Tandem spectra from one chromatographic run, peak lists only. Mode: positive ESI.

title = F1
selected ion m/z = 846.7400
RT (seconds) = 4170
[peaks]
547.5222 : 31 | 548.5530 : 45 | 549.5426 : 49 | 574.5593 : 57 | 575.5443 : 79 | 576.5671 : 24 | 577.5619 : 27 | 603.5777 : 21 | 811.7457 : 19 | 829.8047 : 100

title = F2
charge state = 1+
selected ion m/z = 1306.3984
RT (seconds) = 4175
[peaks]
311.1467 : 86 | 355.0737 : 45 | 459.1202 : 41 | 681.3654 : 69 | 756.8252 : 56 | 904.3527 : 45 | 1052.2633 : 52 | 1166.2880 : 56 | 1263.1168 : 44 | 1289.2493 : 100

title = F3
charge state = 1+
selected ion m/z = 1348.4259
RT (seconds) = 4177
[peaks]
723.6604 : 64 | 746.8395 : 64 | 747.7076 : 100 | 1058.1560 : 52 | 1065.7896 : 61 | 1067.1060 : 51 | 1067.8822 : 56 | 1290.2458 : 49 | 1331.6416 : 63 | 1332.4860 : 48

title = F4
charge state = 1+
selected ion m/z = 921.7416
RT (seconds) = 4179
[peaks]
552.6124 : 13 | 599.5925 : 48 | 600.6019 : 60 | 601.5766 : 16 | 602.5537 : 25 | 624.5555 : 19 | 626.5732 : 18 | 902.8756 : 13 | 903.8636 : 20 | 904.9187 : 100

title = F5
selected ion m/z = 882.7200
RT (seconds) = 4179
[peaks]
559.6091 : 13 | 561.5826 : 51 | 573.6057 : 67 | 585.6422 : 19 | 587.5458 : 32 | 611.5615 : 18 | 613.5465 : 20 | 847.9701 : 15 | 865.0797 : 21 | 865.8147 : 100

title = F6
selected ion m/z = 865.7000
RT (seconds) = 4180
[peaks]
197.0311 : 100 | 198.0180 : 36 | 668.6958 : 30 | 669.6780 : 19 | 681.6798 : 18 | 715.6613 : 18 | 783.7170 : 33 | 833.7949 : 52 | 834.7758 : 23 | 847.8457 : 34

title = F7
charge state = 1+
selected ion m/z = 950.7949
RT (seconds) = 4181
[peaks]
493.4577 : 13 | 521.5001 : 5 | 580.7482 : 100 | 581.7277 : 59 | 603.6160 : 11 | 619.6998 : 5 | 774.7543 : 6 | 791.8510 : 5 | 865.7770 : 8 | 932.9818 : 12

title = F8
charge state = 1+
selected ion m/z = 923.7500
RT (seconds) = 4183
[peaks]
599.6486 : 11 | 600.6049 : 17 | 601.6811 : 12 | 622.6991 : 10 | 838.8669 : 14 | 863.7990 : 13 | 865.9083 : 100 | 888.4115 : 12 | 905.9246 : 34 | 906.8749 : 50

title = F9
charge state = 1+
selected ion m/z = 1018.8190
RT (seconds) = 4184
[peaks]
718.7325 : 18 | 885.7438 : 23 | 886.7439 : 22 | 899.8792 : 18 | 920.7771 : 18 | 942.9373 : 14 | 959.0770 : 23 | 983.9185 : 17 | 1001.0763 : 100 | 1002.2411 : 23

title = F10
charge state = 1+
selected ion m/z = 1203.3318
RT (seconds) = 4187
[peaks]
280.9875 : 81 | 341.0834 : 89 | 355.1187 : 75 | 356.1478 : 54 | 357.1146 : 55 | 429.1859 : 100 | 430.1861 : 68 | 503.1561 : 94 | 504.1258 : 48 | 505.1219 : 86

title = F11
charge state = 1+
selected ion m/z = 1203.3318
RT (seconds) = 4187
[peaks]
281.0057 : 42 | 282.0695 : 22 | 340.9894 : 42 | 355.0214 : 58 | 356.0791 : 23 | 429.1546 : 100 | 430.1293 : 47 | 503.2354 : 39 | 504.2018 : 28 | 616.6138 : 25

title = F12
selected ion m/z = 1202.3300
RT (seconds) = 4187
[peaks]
280.9843 : 39 | 324.9678 : 11 | 340.9804 : 42 | 355.0256 : 66 | 429.0951 : 100 | 503.0752 : 59 | 616.5222 : 11 | 617.5701 : 9 | 622.7994 : 9 | 1185.3427 : 17

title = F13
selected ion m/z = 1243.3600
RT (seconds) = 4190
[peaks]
617.0482 : 23 | 636.7554 : 20 | 638.5040 : 20 | 641.5728 : 49 | 663.7455 : 21 | 903.7018 : 19 | 1015.8601 : 25 | 1225.3060 : 56 | 1226.4399 : 38 | 1243.3571 : 100

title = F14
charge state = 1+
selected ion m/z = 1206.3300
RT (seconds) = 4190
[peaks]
281.1646 : 67 | 342.1764 : 41 | 356.0371 : 57 | 357.1898 : 42 | 429.1187 : 85 | 430.1517 : 42 | 431.2075 : 100 | 504.1680 : 33 | 505.1791 : 48 | 1189.3292 : 33

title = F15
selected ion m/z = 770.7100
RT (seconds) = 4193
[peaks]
495.5738 : 22 | 496.5537 : 69 | 497.5151 : 68 | 523.6000 : 23 | 524.5817 : 87 | 525.5410 : 100 | 551.6029 : 5 | 552.6069 : 21 | 553.5792 : 30 | 629.6265 : 6

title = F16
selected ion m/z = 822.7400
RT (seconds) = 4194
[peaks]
521.5604 : 32 | 522.5522 : 99 | 523.5301 : 98 | 549.6005 : 44 | 550.6024 : 87 | 551.5648 : 100 | 576.5942 : 51 | 577.5822 : 70 | 605.5947 : 30 | 805.8367 : 56

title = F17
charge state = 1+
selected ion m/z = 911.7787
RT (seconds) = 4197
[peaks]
818.7028 : 18 | 826.8003 : 100 | 832.7472 : 14 | 848.6580 : 29 | 851.8832 : 18 | 853.9731 : 8 | 864.6307 : 38 | 878.7634 : 11 | 893.9738 : 31 | 894.8757 : 25

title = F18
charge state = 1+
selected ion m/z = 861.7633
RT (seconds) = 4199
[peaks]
523.6106 : 21 | 561.6997 : 19 | 562.5698 : 35 | 564.6268 : 23 | 575.6832 : 22 | 589.6948 : 26 | 590.6506 : 38 | 801.8173 : 33 | 843.9189 : 67 | 844.9221 : 100

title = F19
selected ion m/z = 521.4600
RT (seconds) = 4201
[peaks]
123.0531 : 17 | 135.0160 : 18 | 183.1384 : 28 | 211.1503 : 45 | 219.1784 : 22 | 237.1879 : 67 | 265.2144 : 63 | 285.2130 : 100 | 313.2511 : 29 | 503.4914 : 21

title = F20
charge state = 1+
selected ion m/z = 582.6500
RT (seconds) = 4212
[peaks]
563.8618 : 100 | 564.8630 : 6

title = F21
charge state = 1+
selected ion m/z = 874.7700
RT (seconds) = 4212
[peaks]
573.6400 : 14 | 574.6371 : 49 | 575.6181 : 69 | 576.6138 : 58 | 577.5892 : 60 | 601.6442 : 12 | 602.6395 : 46 | 603.6233 : 60 | 839.8734 : 15 | 857.8538 : 100

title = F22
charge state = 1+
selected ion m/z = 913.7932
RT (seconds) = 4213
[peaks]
566.6455 : 29 | 630.6877 : 21 | 631.6777 : 19 | 850.6840 : 24 | 853.8514 : 36 | 866.7001 : 32 | 880.3927 : 19 | 895.0444 : 34 | 896.0087 : 100 | 896.8816 : 74

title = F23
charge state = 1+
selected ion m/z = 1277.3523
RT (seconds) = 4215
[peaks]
280.9891 : 47 | 341.0417 : 36 | 355.0662 : 95 | 356.0328 : 56 | 429.0607 : 100 | 430.1946 : 23 | 503.1924 : 65 | 504.1129 : 29 | 505.0921 : 25 | 1245.2369 : 32

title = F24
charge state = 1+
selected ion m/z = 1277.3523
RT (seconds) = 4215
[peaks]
281.0437 : 34 | 341.0565 : 47 | 342.1158 : 16 | 355.0951 : 100 | 356.1990 : 34 | 429.1340 : 86 | 430.1995 : 42 | 503.1932 : 51 | 504.1462 : 26 | 1244.0171 : 19

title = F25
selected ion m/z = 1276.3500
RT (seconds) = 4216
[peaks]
280.9742 : 37 | 325.0300 : 14 | 326.9473 : 10 | 340.9826 : 34 | 355.0111 : 100 | 415.0140 : 9 | 429.0809 : 99 | 503.1503 : 61 | 1243.2433 : 10 | 1259.3287 : 9

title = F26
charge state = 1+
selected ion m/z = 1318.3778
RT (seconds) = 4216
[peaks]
645.7297 : 33 | 686.3660 : 35 | 735.6761 : 41 | 742.6572 : 38 | 1102.1594 : 29 | 1259.4165 : 53 | 1262.0715 : 44 | 1287.8976 : 39 | 1301.4813 : 100 | 1302.5365 : 56

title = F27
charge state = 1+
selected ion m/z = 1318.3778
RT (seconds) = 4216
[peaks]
658.8275 : 95 | 665.6757 : 45 | 688.7308 : 71 | 713.7766 : 100 | 735.7733 : 69 | 1063.9208 : 48 | 1082.0839 : 51 | 1258.3357 : 87 | 1282.6370 : 96 | 1300.3799 : 47

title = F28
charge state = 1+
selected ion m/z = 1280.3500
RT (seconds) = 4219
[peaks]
281.0258 : 47 | 355.0608 : 100 | 356.0827 : 61 | 357.1040 : 69 | 429.0311 : 69 | 430.2049 : 70 | 431.0712 : 65 | 503.2507 : 34 | 505.2163 : 45 | 1263.1152 : 34

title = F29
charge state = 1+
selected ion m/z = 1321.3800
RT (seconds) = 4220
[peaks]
579.8851 : 58 | 651.8945 : 51 | 680.6240 : 38 | 711.7661 : 78 | 814.9464 : 42 | 948.9410 : 45 | 1243.3478 : 50 | 1261.1661 : 68 | 1292.1475 : 100 | 1304.5320 : 42

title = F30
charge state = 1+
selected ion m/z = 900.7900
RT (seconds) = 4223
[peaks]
576.6272 : 10 | 600.6424 : 20 | 601.6221 : 32 | 602.6392 : 30 | 603.6255 : 34 | 628.6504 : 10 | 629.6301 : 10 | 865.8738 : 10 | 883.2759 : 19 | 883.8988 : 100

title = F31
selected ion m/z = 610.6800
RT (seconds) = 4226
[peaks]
353.6698 : 15 | 591.9582 : 100 | 592.8974 : 5

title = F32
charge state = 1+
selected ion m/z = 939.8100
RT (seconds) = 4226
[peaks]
635.6089 : 9 | 647.6075 : 10 | 658.6816 : 17 | 854.8235 : 29 | 879.9303 : 34 | 881.9272 : 19 | 903.9886 : 12 | 920.9187 : 26 | 921.9742 : 100 | 922.9199 : 66

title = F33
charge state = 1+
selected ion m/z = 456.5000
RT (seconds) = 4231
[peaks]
300.3489 : 26 | 301.3734 : 100 | 302.3363 : 88 | 302.9894 : 7 | 330.3869 : 2

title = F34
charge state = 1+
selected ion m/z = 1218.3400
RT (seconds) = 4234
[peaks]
296.3306 : 2 | 591.6624 : 2 | 608.6694 : 50 | 609.6732 : 100 | 610.6765 : 48

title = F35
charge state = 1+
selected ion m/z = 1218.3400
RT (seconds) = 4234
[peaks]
608.8529 : 53 | 609.7771 : 100 | 610.6924 : 48 | 611.3076 : 3

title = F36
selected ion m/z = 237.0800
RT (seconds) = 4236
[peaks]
116.9679 : 45 | 134.9785 : 6 | 195.0359 : 100 | 237.0828 : 13

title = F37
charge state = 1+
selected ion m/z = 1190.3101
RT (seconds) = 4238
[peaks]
296.3313 : 4 | 297.3348 : 2 | 352.3947 : 2 | 353.3967 : 2 | 580.6384 : 48 | 581.6415 : 96 | 582.6452 : 46 | 608.6696 : 47 | 609.6734 : 100 | 610.6768 : 52

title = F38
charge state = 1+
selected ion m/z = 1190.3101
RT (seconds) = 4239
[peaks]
580.7653 : 51 | 581.7197 : 91 | 582.7129 : 47 | 608.7753 : 49 | 609.7645 : 100 | 610.7677 : 55

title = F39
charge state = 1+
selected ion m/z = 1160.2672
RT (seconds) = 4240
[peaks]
552.6639 : 79 | 553.4191 : 4 | 580.7051 : 11 | 608.7244 : 100 | 609.5167 : 5

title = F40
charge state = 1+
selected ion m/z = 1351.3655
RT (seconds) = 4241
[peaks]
281.0121 : 34 | 341.0989 : 43 | 355.0187 : 100 | 356.0841 : 27 | 357.1268 : 18 | 429.0964 : 88 | 430.0909 : 46 | 431.2064 : 37 | 503.1743 : 47 | 504.1246 : 27

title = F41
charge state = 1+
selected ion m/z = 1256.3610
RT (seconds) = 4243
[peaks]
609.9490 : 48 | 648.8420 : 100 | 649.8765 : 50 | 652.5004 : 39 | 653.8721 : 37 | 654.6072 : 54 | 696.5977 : 47 | 700.7156 : 50 | 921.6525 : 49 | 1240.3647 : 43

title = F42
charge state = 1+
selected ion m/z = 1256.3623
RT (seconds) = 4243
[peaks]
571.5186 : 29 | 608.7223 : 100 | 648.9069 : 44 | 652.6744 : 31 | 653.6495 : 70 | 669.8685 : 34 | 681.5379 : 36 | 694.6777 : 28 | 1197.0795 : 50 | 1238.0934 : 70

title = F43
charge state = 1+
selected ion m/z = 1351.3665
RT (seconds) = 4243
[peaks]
281.1185 : 21 | 325.0498 : 16 | 341.0974 : 33 | 355.0815 : 88 | 356.1511 : 20 | 429.0976 : 100 | 430.1527 : 54 | 503.0866 : 33 | 504.1334 : 31 | 1318.3860 : 17

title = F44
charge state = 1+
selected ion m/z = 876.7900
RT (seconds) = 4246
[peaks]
575.6919 : 29 | 576.6464 : 96 | 577.5921 : 100 | 578.5345 : 4 | 603.6475 : 11 | 604.6386 : 45 | 605.6183 : 50 | 841.8599 : 3 | 859.1024 : 3 | 859.8759 : 44

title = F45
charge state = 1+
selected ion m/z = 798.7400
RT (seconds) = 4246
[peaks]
496.5244 : 6 | 497.5235 : 5 | 523.5448 : 28 | 524.5341 : 90 | 525.5173 : 100 | 551.5692 : 14 | 552.5708 : 50 | 553.5461 : 65 | 580.5717 : 3 | 581.5838 : 3

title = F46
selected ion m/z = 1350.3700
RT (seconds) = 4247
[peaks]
281.1097 : 12 | 325.1201 : 8 | 327.0628 : 9 | 341.0855 : 52 | 355.1715 : 84 | 429.1044 : 100 | 503.2326 : 49 | 1317.2726 : 9 | 1332.1285 : 7 | 1333.4861 : 7

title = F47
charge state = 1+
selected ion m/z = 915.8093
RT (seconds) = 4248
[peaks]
605.7513 : 11 | 615.6884 : 13 | 616.7360 : 14 | 628.6517 : 14 | 629.6555 : 12 | 630.5601 : 17 | 880.9574 : 11 | 897.2009 : 11 | 898.0548 : 37 | 898.8906 : 100

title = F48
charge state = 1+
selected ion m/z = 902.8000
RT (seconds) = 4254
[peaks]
577.6371 : 14 | 601.6361 : 24 | 602.6340 : 82 | 603.6288 : 100 | 604.6250 : 44 | 605.6320 : 46 | 631.6715 : 12 | 867.8834 : 12 | 885.2822 : 14 | 885.8988 : 86

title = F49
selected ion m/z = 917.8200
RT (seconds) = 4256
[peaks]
575.5974 : 39 | 603.6948 : 25 | 611.5236 : 24 | 634.7492 : 39 | 635.6847 : 100 | 660.6177 : 25 | 661.6378 : 36 | 663.6478 : 28 | 899.9978 : 78 | 900.9209 : 39

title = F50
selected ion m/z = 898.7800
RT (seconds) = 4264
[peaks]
575.6099 : 76 | 577.6171 : 100 | 597.5692 : 15 | 599.6056 : 17 | 601.6375 : 12 | 603.6526 : 15 | 625.6162 : 11 | 627.6462 : 15 | 629.6334 : 51 | 881.8727 : 64

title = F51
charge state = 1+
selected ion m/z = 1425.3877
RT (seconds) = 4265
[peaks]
341.1088 : 67 | 343.0822 : 24 | 355.1622 : 100 | 356.1129 : 42 | 429.1574 : 76 | 430.1890 : 45 | 431.1718 : 26 | 503.1860 : 47 | 504.1764 : 37 | 1393.3000 : 27

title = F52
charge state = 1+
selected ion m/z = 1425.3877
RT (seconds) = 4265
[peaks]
324.9553 : 29 | 325.9499 : 10 | 341.0475 : 29 | 355.0660 : 73 | 356.0189 : 28 | 415.0351 : 10 | 429.0836 : 100 | 430.0690 : 45 | 503.1765 : 48 | 504.0659 : 38

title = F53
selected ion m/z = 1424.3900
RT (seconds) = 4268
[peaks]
325.0253 : 23 | 340.9944 : 58 | 355.0353 : 79 | 414.9830 : 8 | 429.1068 : 100 | 503.1249 : 52 | 575.7098 : 10 | 576.5731 : 7 | 849.5668 : 25 | 1391.0939 : 14

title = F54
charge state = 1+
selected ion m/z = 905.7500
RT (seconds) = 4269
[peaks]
597.6385 : 17 | 599.5851 : 16 | 601.6138 : 8 | 603.6101 : 6 | 623.5931 : 100 | 624.5436 : 20 | 625.5978 : 53 | 626.6101 : 11 | 649.5966 : 18 | 651.5944 : 13

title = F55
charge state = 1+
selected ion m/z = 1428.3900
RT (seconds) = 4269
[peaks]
340.9570 : 65 | 342.0526 : 51 | 355.1771 : 81 | 356.1741 : 67 | 357.0792 : 70 | 429.1983 : 100 | 430.1932 : 100 | 431.1772 : 82 | 503.2589 : 54 | 506.1476 : 48

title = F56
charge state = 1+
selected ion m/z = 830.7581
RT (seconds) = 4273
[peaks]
547.5272 : 97 | 549.4894 : 17 | 561.6633 : 24 | 573.5299 : 82 | 578.5998 : 28 | 771.0005 : 17 | 774.8708 : 18 | 812.3124 : 14 | 812.9401 : 100 | 813.7959 : 50

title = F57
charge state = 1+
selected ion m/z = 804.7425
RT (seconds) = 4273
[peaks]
267.2383 : 70 | 482.6551 : 7 | 510.5787 : 10 | 520.6059 : 21 | 538.6677 : 100 | 547.5778 : 15 | 663.4763 : 16 | 744.8937 : 11 | 786.8517 : 70 | 787.8229 : 25

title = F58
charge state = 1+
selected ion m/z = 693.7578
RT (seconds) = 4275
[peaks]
111.1169 : 50 | 155.9257 : 35 | 171.1120 : 62 | 300.3241 : 79 | 301.3297 : 63 | 338.3744 : 46 | 356.3895 : 91 | 357.3904 : 100 | 506.5406 : 37 | 637.0298 : 36

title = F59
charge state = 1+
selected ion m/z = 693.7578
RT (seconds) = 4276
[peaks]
301.3720 : 15 | 315.3587 : 6 | 357.4406 : 17 | 606.7838 : 6 | 633.7050 : 7 | 646.8932 : 5 | 647.8187 : 8 | 674.9537 : 13 | 675.9082 : 73 | 676.7877 : 100

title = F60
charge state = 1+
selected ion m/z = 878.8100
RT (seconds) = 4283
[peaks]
577.6870 : 31 | 578.6555 : 96 | 579.6023 : 100 | 603.6233 : 10 | 604.6190 : 38 | 605.6091 : 42 | 606.6257 : 2 | 861.0934 : 3 | 861.8978 : 29

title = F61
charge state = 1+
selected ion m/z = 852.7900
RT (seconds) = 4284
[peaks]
550.7046 : 3 | 551.7128 : 22 | 552.6732 : 61 | 553.5905 : 59 | 577.7023 : 25 | 578.6871 : 96 | 579.5692 : 100 | 580.5474 : 3 | 607.5743 : 3 | 835.7773 : 17

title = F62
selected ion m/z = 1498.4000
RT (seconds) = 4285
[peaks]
324.9236 : 19 | 326.9277 : 8 | 340.9866 : 38 | 355.0604 : 69 | 369.1439 : 8 | 414.9767 : 12 | 429.0694 : 100 | 503.0716 : 52 | 1243.1967 : 8 | 1465.4235 : 7

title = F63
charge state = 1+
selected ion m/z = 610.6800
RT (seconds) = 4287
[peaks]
591.8711 : 100 | 592.7866 : 9

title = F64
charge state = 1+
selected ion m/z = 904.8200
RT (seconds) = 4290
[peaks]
603.6434 : 27 | 604.6458 : 92 | 605.5819 : 100 | 606.2791 : 4 | 887.0406 : 2 | 887.8745 : 31

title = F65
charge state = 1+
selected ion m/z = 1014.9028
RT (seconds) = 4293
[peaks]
603.6920 : 13 | 631.5573 : 7 | 679.6395 : 7 | 707.5344 : 8 | 769.9125 : 8 | 897.0826 : 7 | 908.8186 : 13 | 980.2104 : 7 | 997.0251 : 100 | 998.0253 : 29

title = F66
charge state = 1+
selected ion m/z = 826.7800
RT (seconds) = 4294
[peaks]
523.5273 : 4 | 524.5486 : 11 | 525.5705 : 11 | 551.5776 : 25 | 552.5788 : 90 | 553.5410 : 100 | 554.2738 : 5 | 580.5930 : 8 | 581.5972 : 11

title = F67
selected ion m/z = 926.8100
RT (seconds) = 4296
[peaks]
287.2760 : 6 | 577.6280 : 11 | 603.6418 : 76 | 605.6394 : 100 | 625.6208 : 21 | 627.6116 : 27 | 629.6516 : 11 | 657.6951 : 6 | 891.8988 : 9 | 909.9011 : 74

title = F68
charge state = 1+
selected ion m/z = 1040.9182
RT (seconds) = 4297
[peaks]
785.7556 : 26 | 789.5354 : 21 | 943.4969 : 19 | 981.0156 : 61 | 987.8185 : 54 | 1005.6584 : 36 | 1006.3049 : 20 | 1022.3340 : 60 | 1023.1681 : 100 | 1024.0427 : 67

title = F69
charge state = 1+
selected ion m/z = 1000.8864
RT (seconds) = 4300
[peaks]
604.6798 : 18 | 745.6833 : 18 | 914.0499 : 15 | 941.9769 : 14 | 945.7966 : 22 | 966.2006 : 16 | 967.0291 : 14 | 983.5458 : 23 | 984.2997 : 100 | 986.3920 : 15

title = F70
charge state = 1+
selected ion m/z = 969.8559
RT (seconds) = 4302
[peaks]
577.7395 : 9 | 603.6333 : 22 | 643.6407 : 11 | 688.7252 : 27 | 909.9323 : 11 | 911.8651 : 11 | 934.2266 : 15 | 951.0713 : 13 | 952.0300 : 100 | 952.9884 : 63

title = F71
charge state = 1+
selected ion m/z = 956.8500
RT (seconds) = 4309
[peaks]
603.6160 : 10 | 604.6062 : 23 | 605.6127 : 17 | 631.6449 : 10 | 655.6295 : 12 | 656.6620 : 37 | 657.6402 : 40 | 921.9211 : 12 | 938.9304 : 25 | 939.9073 : 100

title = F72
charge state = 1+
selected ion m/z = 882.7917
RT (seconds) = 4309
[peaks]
240.2300 : 5 | 597.5750 : 13 | 598.5679 : 7 | 599.5508 : 43 | 600.5591 : 16 | 601.5731 : 7 | 625.5789 : 100 | 626.6140 : 11 | 627.6762 : 5 | 865.8732 : 12

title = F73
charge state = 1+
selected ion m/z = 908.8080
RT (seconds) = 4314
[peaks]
624.5724 : 21 | 625.6155 : 51 | 626.6080 : 100 | 627.6024 : 24 | 628.5973 : 9 | 651.6114 : 12 | 652.6188 : 29 | 653.6130 : 7 | 891.9274 : 11 | 892.8734 : 12

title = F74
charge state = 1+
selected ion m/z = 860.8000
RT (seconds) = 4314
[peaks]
95.0853 : 99 | 97.1013 : 59 | 121.1016 : 48 | 123.1161 : 53 | 184.0728 : 100 | 323.3285 : 81 | 561.4857 : 58 | 575.5017 : 57 | 589.5169 : 91 | 842.9017 : 65

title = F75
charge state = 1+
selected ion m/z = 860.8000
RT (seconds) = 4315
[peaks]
575.5540 : 42 | 576.5938 : 70 | 577.6014 : 89 | 578.5600 : 40 | 589.6635 : 35 | 602.5968 : 46 | 603.6077 : 88 | 604.6609 : 62 | 842.9380 : 64 | 843.8530 : 100

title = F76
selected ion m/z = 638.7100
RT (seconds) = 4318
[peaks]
324.3623 : 7 | 325.3658 : 9 | 326.3694 : 2 | 352.3938 : 6 | 353.3972 : 9 | 354.4003 : 3 | 357.3916 : 1 | 619.6949 : 12 | 620.6982 : 8 | 638.7079 : 100

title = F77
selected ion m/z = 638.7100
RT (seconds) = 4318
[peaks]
619.8920 : 100 | 620.9071 : 16

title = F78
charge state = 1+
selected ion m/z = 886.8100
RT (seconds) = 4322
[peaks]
563.6456 : 22 | 565.6275 : 19 | 601.5483 : 36 | 602.6030 : 73 | 603.5857 : 100 | 604.6298 : 49 | 628.6388 : 37 | 629.6063 : 51 | 868.9443 : 63 | 869.8481 : 72

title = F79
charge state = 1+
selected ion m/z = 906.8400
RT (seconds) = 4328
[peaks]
578.5704 : 18 | 579.5859 : 16 | 603.6124 : 13 | 604.6381 : 47 | 605.6306 : 77 | 606.6134 : 96 | 607.5967 : 100 | 632.6192 : 11 | 633.6458 : 14 | 889.8926 : 30

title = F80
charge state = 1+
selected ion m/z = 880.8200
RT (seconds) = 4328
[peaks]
552.5826 : 7 | 577.6179 : 24 | 578.6377 : 78 | 579.5925 : 100 | 580.5992 : 70 | 581.6152 : 73 | 605.6587 : 16 | 606.6252 : 57 | 607.6043 : 73 | 863.8999 : 19

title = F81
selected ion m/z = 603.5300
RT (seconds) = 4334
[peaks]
135.0418 : 8 | 149.0805 : 7 | 165.1477 : 5 | 247.2158 : 24 | 265.2049 : 100 | 265.8408 : 8 | 321.2726 : 23 | 339.2761 : 31 | 529.5369 : 19 | 547.6621 : 5

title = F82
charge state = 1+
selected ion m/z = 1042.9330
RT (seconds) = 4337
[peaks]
702.9476 : 11 | 789.5707 : 12 | 791.6696 : 30 | 857.6715 : 10 | 983.2020 : 21 | 984.9672 : 11 | 997.2091 : 12 | 1008.0881 : 15 | 1025.1588 : 100 | 1026.1096 : 30

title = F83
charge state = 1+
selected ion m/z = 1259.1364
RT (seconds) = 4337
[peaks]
638.7893 : 11 | 725.8122 : 10 | 1007.4200 : 13 | 1200.3102 : 14 | 1202.2687 : 16 | 1217.4816 : 13 | 1225.3590 : 11 | 1230.1575 : 15 | 1242.2980 : 100 | 1243.9167 : 17

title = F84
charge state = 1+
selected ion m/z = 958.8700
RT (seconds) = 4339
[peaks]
604.6418 : 24 | 605.6448 : 20 | 631.6885 : 25 | 632.6776 : 23 | 633.6790 : 19 | 657.7029 : 25 | 658.7093 : 64 | 659.6799 : 68 | 940.9692 : 22 | 941.9462 : 100

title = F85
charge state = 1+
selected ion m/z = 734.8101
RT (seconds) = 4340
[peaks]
183.0818 : 2 | 184.0295 : 4 | 356.4095 : 6 | 370.3815 : 6 | 715.9015 : 3 | 717.6879 : 100

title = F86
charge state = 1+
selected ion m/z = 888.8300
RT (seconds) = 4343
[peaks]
266.2917 : 8 | 565.6603 : 8 | 589.6385 : 33 | 603.6273 : 51 | 604.6371 : 100 | 605.6395 : 84 | 606.6187 : 28 | 631.7355 : 8 | 870.9573 : 22 | 871.9327 : 52

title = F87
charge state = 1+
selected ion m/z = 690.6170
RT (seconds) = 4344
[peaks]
95.0855 : 73 | 97.1012 : 59 | 109.1007 : 68 | 111.1164 : 70 | 123.1165 : 48 | 282.3127 : 64 | 296.3268 : 64 | 340.3575 : 63 | 356.3815 : 58 | 661.7486 : 100

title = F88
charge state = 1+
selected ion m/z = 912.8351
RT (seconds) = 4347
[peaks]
555.5782 : 11 | 562.6223 : 9 | 589.6156 : 9 | 590.6351 : 13 | 629.6473 : 91 | 630.6544 : 47 | 631.6859 : 12 | 657.6529 : 16 | 896.0166 : 35 | 896.9291 : 100

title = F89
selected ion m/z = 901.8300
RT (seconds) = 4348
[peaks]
577.6720 : 32 | 578.6191 : 55 | 601.6152 : 33 | 602.6165 : 75 | 603.5985 : 28 | 604.6176 : 52 | 628.6060 : 17 | 866.9839 : 22 | 884.0691 : 14 | 884.9667 : 100

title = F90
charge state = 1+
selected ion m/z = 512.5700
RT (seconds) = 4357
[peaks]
338.3778 : 2 | 339.3812 : 7 | 340.3846 : 7 | 356.3883 : 19 | 357.3913 : 100 | 358.3944 : 100

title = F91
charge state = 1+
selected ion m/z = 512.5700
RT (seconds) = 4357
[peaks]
307.1167 : 8 | 327.3143 : 20 | 360.1427 : 21 | 386.4682 : 10 | 449.4796 : 8 | 452.3535 : 17 | 454.3140 : 21 | 455.1549 : 9 | 494.4193 : 81 | 495.4565 : 100

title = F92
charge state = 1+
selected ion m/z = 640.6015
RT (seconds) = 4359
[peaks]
354.1944 : 5 | 368.7050 : 8 | 369.4003 : 100 | 370.3644 : 6 | 509.3683 : 3 | 522.5112 : 5 | 546.4133 : 4 | 621.8964 : 39 | 622.8124 : 37 | 623.6542 : 14

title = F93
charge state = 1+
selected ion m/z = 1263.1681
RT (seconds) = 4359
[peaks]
624.9052 : 17 | 652.5439 : 20 | 895.5176 : 28 | 1008.2969 : 30 | 1009.0634 : 23 | 1176.4174 : 17 | 1213.1373 : 17 | 1233.0452 : 100 | 1234.3792 : 17 | 1245.3134 : 81

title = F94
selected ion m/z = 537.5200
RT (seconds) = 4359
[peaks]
95.0856 : 7 | 97.1011 : 6 | 99.1165 : 7 | 109.1008 : 6 | 239.2362 : 11 | 282.3156 : 6 | 300.0621 : 6 | 416.0340 : 6 | 478.8670 : 13 | 537.5239 : 100

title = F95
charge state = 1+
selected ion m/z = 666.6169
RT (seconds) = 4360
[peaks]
369.3310 : 100 | 369.9988 : 6 | 576.7704 : 2 | 610.6440 : 3 | 648.0310 : 4 | 648.7719 : 10 | 649.6848 : 8

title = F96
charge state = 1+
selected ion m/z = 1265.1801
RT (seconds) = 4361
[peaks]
652.7145 : 30 | 678.6555 : 14 | 680.4987 : 16 | 1010.7466 : 17 | 1119.3140 : 11 | 1177.3610 : 11 | 1235.0350 : 16 | 1247.2070 : 50 | 1248.4767 : 18 | 1265.1700 : 100

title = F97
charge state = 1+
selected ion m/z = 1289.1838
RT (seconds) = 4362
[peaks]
402.3997 : 56 | 587.6560 : 96 | 736.7554 : 61 | 740.8893 : 63 | 939.1896 : 69 | 994.7888 : 99 | 1102.8821 : 87 | 1201.2826 : 90 | 1231.8418 : 58 | 1271.5446 : 100

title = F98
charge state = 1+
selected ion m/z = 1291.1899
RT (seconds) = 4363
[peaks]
660.3691 : 19 | 665.6357 : 18 | 678.7793 : 35 | 680.6113 : 16 | 703.1387 : 31 | 922.8087 : 15 | 1024.0908 : 21 | 1158.3622 : 18 | 1273.4550 : 100 | 1274.3323 : 36

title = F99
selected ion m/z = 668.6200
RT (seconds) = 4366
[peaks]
283.2870 : 4 | 369.2377 : 35 | 370.3647 : 100 | 371.4305 : 64 | 416.9183 : 2 | 522.6684 : 2 | 609.7869 : 2 | 650.7073 : 10 | 651.7078 : 14

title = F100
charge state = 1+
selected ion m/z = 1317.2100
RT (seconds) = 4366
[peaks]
714.7922 : 43 | 728.6738 : 57 | 730.6522 : 40 | 982.7443 : 43 | 1033.3254 : 52 | 1219.6703 : 63 | 1242.3735 : 50 | 1294.5886 : 68 | 1299.4207 : 100 | 1300.2991 : 69

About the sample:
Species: Homo sapiens
Acquired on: LTQ Orbitrap Velos
Preparation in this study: MPLEx chloroform/methanol extraction; lipid (organic) phase analysed by LC-MS/MS on LTQ Orbitrap Velos, positive mode, HSS T3 column.
Time: 0 h
Treatment: icMERS-CoV infection
Material: primary human airway epithelial cells
Method: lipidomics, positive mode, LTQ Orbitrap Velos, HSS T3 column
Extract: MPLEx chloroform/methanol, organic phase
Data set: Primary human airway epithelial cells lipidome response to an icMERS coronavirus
